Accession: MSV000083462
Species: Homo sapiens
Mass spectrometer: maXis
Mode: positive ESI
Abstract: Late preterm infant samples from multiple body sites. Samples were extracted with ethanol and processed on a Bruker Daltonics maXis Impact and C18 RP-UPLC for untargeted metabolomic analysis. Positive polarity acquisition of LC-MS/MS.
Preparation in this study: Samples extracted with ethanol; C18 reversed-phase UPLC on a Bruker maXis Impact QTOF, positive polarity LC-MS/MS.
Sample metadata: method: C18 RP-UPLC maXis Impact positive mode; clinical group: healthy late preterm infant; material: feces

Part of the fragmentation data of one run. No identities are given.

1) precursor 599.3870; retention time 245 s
133.0868 <100%>; 89.0612 <77%>; 177.1136 <63%>; 107.0495 <27%>; 308.1740 <24%>; 124.0824 <20%>; 307.1699 <18%>; 131.0506 <18%>; 155.1008 <16%>; 597.2702 <15%>; 144.0777 <14%>; 596.3060 <14%>; 350.1839 <13%>; 283.1712 <13%>; 87.0453 <13%>; 102.0685 <13%>; 189.1302 <12%>; 221.1399 <12%>

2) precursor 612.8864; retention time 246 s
133.0870 <100%>; 89.0612 <70%>; 177.1135 <46%>; 87.0450 <15%>; 611.3342 <15%>; 102.0684 <14%>; 124.0822 <13%>; 144.0786 <12%>; 283.1735 <12%>; 155.1007 <12%>; 107.0500 <11%>; 221.1411 <10%>; 80.0555 <8%>; 146.0966 <8%>; 133.0515 <6%>; 131.0725 <6%>; 166.0894 <6%>; 134.0902 <5%>

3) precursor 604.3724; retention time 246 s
133.0867 <100%>; 89.0608 <62%>; 177.1140 <36%>; 102.0690 <27%>; 124.0826 <24%>; 146.0949 <13%>; 155.0992 <12%>; 87.0455 <12%>; 80.0561 <10%>; 221.1411 <9%>; 111.0749 <8%>; 73.0299 <8%>; 175.0995 <6%>; 289.1406 <5%>; 601.3262 <5%>; 131.0711 <5%>; 134.0899 <4%>; 199.1270 <4%>

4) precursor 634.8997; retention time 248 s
133.0868 <100%>; 89.0610 <62%>; 177.1134 <41%>; 124.0818 <14%>; 155.1012 <14%>; 221.1398 <11%>; 633.3413 <11%>; 144.0772 <10%>; 87.0448 <8%>; 102.0695 <8%>; 134.0903 <8%>; 166.0930 <8%>; 131.0722 <7%>; 146.0950 <7%>; 175.0979 <6%>; 283.1753 <5%>; 253.1949 <5%>; 80.0561 <5%>

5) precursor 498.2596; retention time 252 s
354.2809 <100%>; 415.3418 <83%>; 126.0227 <64%>; 452.2500 <59%>; 397.3302 <57%>; 337.2552 <39%>; 372.2947 <34%>; 133.1028 <34%>; 414.3408 <30%>; 159.1165 <30%>; 498.2570 <26%>; 462.2711 <24%>; 355.2868 <23%>; 199.1476 <22%>; 495.3019 <22%>; 416.3494 <21%>; 496.2955 <20%>; 147.1180 <18%>

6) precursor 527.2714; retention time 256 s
255.2125 <100%>; 145.1019 <38%>; 428.3192 <35%>; 159.1184 <29%>; 256.2148 <20%>; 133.1015 <18%>; 253.1957 <15%>; 157.1001 <15%>; 199.1485 <11%>; 121.1013 <10%>; 147.1175 <10%>; 161.1339 <10%>; 111.0816 <10%>; 135.1170 <9%>; 109.1022 <9%>; 351.1666 <9%>; 173.1355 <9%>; 353.1824 <7%>

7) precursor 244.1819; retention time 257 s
95.0616 <100%>; 174.1034 <98%>; 244.1821 <79%>; 162.1041 <37%>; 162.1289 <34%>; 150.1294 <30%>; 80.0506 <13%>; 120.0813 <10%>; 175.1063 <8%>; 106.0652 <7%>; 119.0734 <6%>; 118.0672 <6%>; 200.1441 <5%>; 159.0802 <5%>; 94.0652 <5%>; 95.0865 <4%>; 188.1199 <4%>

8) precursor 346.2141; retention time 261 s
188.1189 <100%>; 176.1189 <15%>; 95.0616 <13%>; 189.1226 <11%>; 284.2142 <10%>; 346.2122 <10%>; 94.0655 <7%>; 105.0347 <6%>

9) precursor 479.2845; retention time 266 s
163.0759 <100%>; 479.2846 <69%>; 255.2102 <33%>; 133.1019 <32%>; 253.1953 <31%>; 159.1172 <26%>; 145.1011 <26%>; 381.3169 <26%>; 283.2426 <25%>; 351.1627 <23%>; 105.0342 <17%>; 157.1014 <16%>; 109.1016 <15%>; 147.1166 <12%>; 121.1018 <12%>; 81.0708 <12%>; 99.0808 <12%>; 239.1283 <12%>

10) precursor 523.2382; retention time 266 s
425.2695 <100%>; 523.2370 <37%>; 426.2732 <36%>; 443.2817 <32%>; 444.2855 <12%>; 169.0499 <7%>; 427.2782 <5%>

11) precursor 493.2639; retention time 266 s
479.2853 <100%>; 253.1962 <96%>; 133.1018 <88%>; 157.1020 <81%>; 159.1171 <61%>; 145.1018 <57%>; 395.2968 <56%>; 351.1633 <47%>; 381.3171 <44%>; 255.2130 <42%>; 283.2439 <41%>; 173.1330 <34%>; 239.1806 <33%>; 147.1170 <33%>; 211.1489 <30%>; 185.1334 <28%>; 121.1023 <27%>; 213.1643 <26%>

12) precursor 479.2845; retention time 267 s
163.0757 <100%>; 479.2884 <17%>; 105.0338 <16%>; 239.1283 <14%>; 253.1944 <13%>; 164.0791 <11%>; 133.1016 <10%>; 255.2116 <10%>; 145.1015 <10%>; 159.1180 <8%>; 351.1614 <8%>; 381.3152 <7%>; 157.1030 <6%>; 147.1175 <6%>; 109.1009 <5%>; 283.2417 <5%>; 399.3269 <4%>

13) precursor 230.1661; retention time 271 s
230.1659 <100%>; 172.0867 <51%>; 203.1557 <48%>; 173.0952 <40%>; 146.0838 <12%>; 145.0772 <6%>; 147.0898 <6%>; 174.0977 <5%>; 105.0338 <5%>; 95.0607 <5%>; 204.1583 <4%>; 158.0715 <4%>; 150.1285 <4%>; 159.0810 <4%>; 186.1023 <2%>; 157.0769 <2%>; 132.0701 <2%>

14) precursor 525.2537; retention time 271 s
425.2705 <100%>; 523.2338 <37%>; 426.2736 <32%>; 443.2811 <27%>; 255.2122 <24%>; 159.1174 <12%>; 145.1008 <12%>; 147.1152 <9%>; 427.2853 <9%>; 444.2838 <9%>; 133.1020 <7%>; 447.3125 <6%>; 253.1957 <6%>; 149.1319 <6%>; 169.0495 <5%>; 199.1470 <5%>; 121.1018 <5%>; 163.0752 <5%>

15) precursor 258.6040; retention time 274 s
105.0342 <100%>; 215.0230 <56%>; 197.0123 <37%>; 163.0758 <33%>; 179.0022 <22%>; 106.0378 <7%>; 160.9913 <6%>; 95.0507 <5%>; 164.0780 <5%>; 216.0269 <4%>

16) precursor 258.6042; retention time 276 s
215.0233 <100%>; 105.0341 <95%>; 197.0126 <65%>; 179.0021 <38%>; 163.0765 <33%>; 160.9912 <16%>; 106.0386 <10%>; 233.0338 <8%>; 95.0610 <7%>; 216.0269 <7%>; 198.0142 <6%>; 191.0570 <5%>; 176.1443 <5%>; 188.1181 <5%>

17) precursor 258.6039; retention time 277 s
105.0342 <100%>; 215.0232 <95%>; 197.0129 <66%>; 179.0021 <39%>; 163.0758 <35%>; 160.9922 <17%>; 106.0368 <10%>; 216.0274 <10%>; 164.0788 <7%>; 233.0345 <5%>; 198.0168 <5%>; 191.0595 <5%>; 131.0009 <4%>; 112.9916 <4%>

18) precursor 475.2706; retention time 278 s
163.0758 <100%>; 239.1284 <34%>; 105.0341 <19%>; 117.0916 <9%>; 164.0791 <9%>; 281.2274 <4%>

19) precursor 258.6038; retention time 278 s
105.0341 <100%>; 215.0231 <93%>; 197.0126 <63%>; 163.0759 <35%>; 179.0022 <31%>; 160.9916 <17%>; 106.0372 <9%>; 216.0273 <8%>; 85.0299 <8%>; 162.1127 <8%>; 198.0167 <7%>; 164.0799 <6%>; 191.0601 <6%>; 95.0506 <5%>; 105.0705 <5%>; 233.0340 <5%>

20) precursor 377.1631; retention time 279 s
258.1023 <100%>; 215.0229 <75%>; 295.0860 <55%>; 197.0126 <49%>; 105.0345 <40%>; 313.0973 <27%>; 163.0761 <26%>; 179.0023 <25%>; 197.0841 <25%>; 160.9920 <16%>; 145.0713 <13%>; 209.0690 <13%>; 277.0758 <13%>; 191.0583 <13%>; 206.0898 <11%>; 233.0338 <7%>; 85.0291 <6%>; 255.0549 <5%>

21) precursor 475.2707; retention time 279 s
163.0758 <100%>; 239.1284 <29%>; 105.0336 <19%>; 261.1100 <11%>; 117.0912 <7%>; 164.0799 <7%>; 281.2261 <5%>; 299.2391 <5%>

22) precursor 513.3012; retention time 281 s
513.3004 <100%>; 299.2372 <67%>; 253.1967 <50%>; 395.2947 <45%>; 133.1013 <41%>; 281.2257 <38%>; 255.2106 <37%>; 85.0296 <36%>; 159.1176 <35%>; 157.1014 <34%>; 144.1016 <31%>; 145.1014 <30%>; 387.2062 <28%>; 351.1650 <27%>; 317.2485 <26%>; 130.0866 <25%>; 239.1800 <24%>; 147.1161 <22%>

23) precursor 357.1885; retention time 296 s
357.1880 <100%>; 187.0573 <37%>; 105.0337 <11%>; 163.0752 <10%>; 133.1006 <4%>; 299.1832 <4%>; 355.2415 <3%>; 119.0861 <3%>; 170.1172 <3%>; 135.0808 <2%>; 117.0671 <2%>; 147.1189 <2%>; 355.2883 <2%>; 188.0598 <2%>; 211.1430 <2%>; 159.1162 <2%>; 81.0718 <2%>

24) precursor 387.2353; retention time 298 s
387.2359 <100%>; 217.1051 <43%>; 218.1087 <4%>; 147.1163 <3%>; 159.1150 <3%>; 385.2588 <2%>; 256.2123 <2%>

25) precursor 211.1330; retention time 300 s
105.0340 <100%>; 149.0593 <53%>; 95.0500 <12%>; 150.0631 <5%>; 106.0366 <5%>; 107.0850 <5%>

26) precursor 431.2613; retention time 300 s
431.2619 <100%>; 261.1301 <28%>; 159.1180 <3%>; 262.1354 <3%>; 411.3279 <3%>; 429.2837 <2%>; 161.1313 <2%>; 147.1164 <2%>; 253.1938 <2%>; 429.2552 <2%>; 173.1325 <2%>; 163.0735 <2%>; 95.0865 <1%>; 429.3172 <1%>; 131.0867 <1%>; 223.1472 <1%>; 149.0583 <1%>

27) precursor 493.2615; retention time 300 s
395.2939 <100%>; 157.1014 <54%>; 159.1169 <44%>; 253.1932 <42%>; 145.1008 <40%>; 227.1781 <40%>; 396.2985 <38%>; 133.1009 <32%>; 211.1475 <29%>; 131.0854 <26%>; 147.1176 <24%>; 185.1328 <23%>; 199.1473 <21%>; 197.1319 <20%>; 121.1010 <20%>; 239.1800 <19%>; 351.1617 <17%>; 143.0861 <16%>

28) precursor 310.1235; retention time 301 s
166.9560 <100%>; 116.0163 <30%>; 118.0320 <20%>; 71.0141 <13%>; 100.0217 <10%>; 184.9663 <7%>

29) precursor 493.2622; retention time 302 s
395.2946 <100%>; 253.1933 <46%>; 133.1014 <39%>; 159.1168 <39%>; 211.1470 <37%>; 145.1014 <37%>; 157.1012 <37%>; 396.2971 <31%>; 351.1615 <24%>; 147.1162 <24%>; 173.1325 <22%>; 255.2092 <19%>; 239.1786 <19%>; 199.1480 <18%>; 197.1308 <18%>; 227.1781 <17%>; 171.1167 <17%>; 185.1309 <16%>

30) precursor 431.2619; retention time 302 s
431.2612 <100%>; 261.1301 <23%>; 429.2849 <12%>; 253.1927 <9%>; 213.1629 <7%>; 159.1134 <7%>; 149.0596 <6%>; 109.1006 <5%>; 133.0993 <5%>; 171.1149 <5%>; 150.0630 <5%>; 161.1312 <5%>; 135.1178 <4%>; 139.1113 <4%>; 145.1017 <4%>; 147.1165 <4%>; 397.3108 <4%>; 93.0697 <4%>
